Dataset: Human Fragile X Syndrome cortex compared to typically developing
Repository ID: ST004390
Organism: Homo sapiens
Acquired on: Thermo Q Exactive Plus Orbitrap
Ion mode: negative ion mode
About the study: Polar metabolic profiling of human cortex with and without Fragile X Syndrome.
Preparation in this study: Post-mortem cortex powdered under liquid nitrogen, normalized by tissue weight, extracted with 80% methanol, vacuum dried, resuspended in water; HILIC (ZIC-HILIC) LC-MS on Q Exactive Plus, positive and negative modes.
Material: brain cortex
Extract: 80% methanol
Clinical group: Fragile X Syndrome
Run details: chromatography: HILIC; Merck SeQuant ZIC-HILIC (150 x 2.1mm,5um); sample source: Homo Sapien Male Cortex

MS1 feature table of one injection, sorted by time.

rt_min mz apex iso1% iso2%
6.93 217.082 6.7e4 - -
6.93 173.957 5.4e4 - -
6.93 246.117 4.9e4 - -
6.93 112.987 4.2e4 - -
6.93 276.120 4.2e4 - -
6.93 103.998 3.8e4 - -
6.93 346.162 3.5e4 - -
6.93 374.077 3.4e4 - -
6.95 145.061 3.0e5 - -
6.95 154.946 2.8e5 - -
6.95 406.902 4.9e4 20 -
6.95 442.139 4.9e4 - -
6.95 378.105 4.7e4 - -
6.95 336.899 4.4e4 - -
6.95 251.077 4.1e4 - -
6.95 220.046 4.0e4 - -
6.95 291.121 3.9e4 - -
6.95 186.114 3.5e4 - -
6.95 126.055 3.4e4 - -
6.95 155.946 3.4e4 - -
6.95 217.102 3.3e4 - -
6.95 385.129 3.2e4 - -
6.95 199.097 3.0e4 - -
6.96 421.079 6.6e4 - -
6.97 245.114 3.4e5 - -
6.97 163.039 2.1e5 10 -
6.97 405.105 1.5e5 - -
6.97 232.924 1.4e5 - -
6.97 446.098 8.4e4 - -
6.97 242.041 8.2e4 - -
6.97 176.075 5.8e4 - -
6.97 162.040 5.6e4 - -
6.97 217.119 4.9e4 - -
6.97 174.954 4.2e4 - -
6.97 144.066 4.1e4 - -
6.97 392.157 3.3e4 - -
6.97 463.159 3.3e4 - -
6.97 212.059 3.3e4 - -
6.97 232.028 3.3e4 - -
6.97 372.094 3.2e4 - -
6.97 253.019 3.1e4 - -
6.97 352.078 3.0e4 - -
6.97 427.087 3.0e4 - -
6.98 594.211 3.2e4 - -
7.00 142.998 3.4e5 - -
7.00 208.992 1.2e5 - -
7.00 119.049 1.1e5 - -
7.00 216.033 7.6e4 - -
7.00 586.176 7.3e4 - -
7.00 410.990 7.2e4 - -
7.00 119.034 6.9e4 - -
7.00 286.970 6.7e4 - -
7.00 166.017 5.2e4 - -
7.00 332.146 4.6e4 - -
7.00 564.184 4.4e4 - -
7.00 181.063 4.1e4 - -
7.00 145.013 3.8e4 - -
7.00 154.061 3.6e4 - -
7.00 150.055 3.4e4 - -
7.00 340.113 2.9e4 - -
7.00 399.097 2.1e5 21 8
7.00 228.099 1.9e5 9 -
7.00 391.155 1.6e5 - -
7.02 246.109 3.5e5 - -
7.02 196.028 6.8e4 - -
7.02 237.024 6.4e4 - -
7.02 133.049 5.8e4 - -
7.02 396.009 4.8e4 - -
7.02 159.076 4.4e4 - -
7.02 356.028 3.8e4 - -
7.02 454.093 3.4e4 - -
7.02 208.934 3.4e4 - -
7.02 406.108 3.3e4 - -
7.02 131.070 3.1e4 - -
7.03 401.157 2.6e5 19 -
7.03 309.100 2.5e5 12 -
7.03 264.077 2.2e5 11 39
7.03 339.110 2.1e5 - -
7.03 351.074 1.7e5 - -
7.03 338.114 5.5e4 - -
7.03 251.115 4.0e4 - -
7.03 392.979 3.9e4 - -
7.05 332.135 2.6e5 20 -
7.05 255.035 2.4e5 - -
7.05 341.172 1.2e5 14 -
7.05 187.037 8.0e4 - -
7.05 211.083 6.9e4 - -
7.05 254.039 6.8e4 - -
7.05 182.070 6.7e4 - -
7.05 237.088 4.8e4 - -
7.05 219.013 4.7e4 - -
7.05 299.136 3.9e4 - -
7.05 544.228 3.8e4 28 -
7.05 364.119 3.7e4 - -
7.05 315.002 3.6e4 - -
7.05 277.086 3.5e4 - -
7.05 302.065 3.2e4 - -
7.05 316.151 3.1e4 - -
7.05 303.131 3.1e4 - -
7.05 332.016 1.1e5 - -
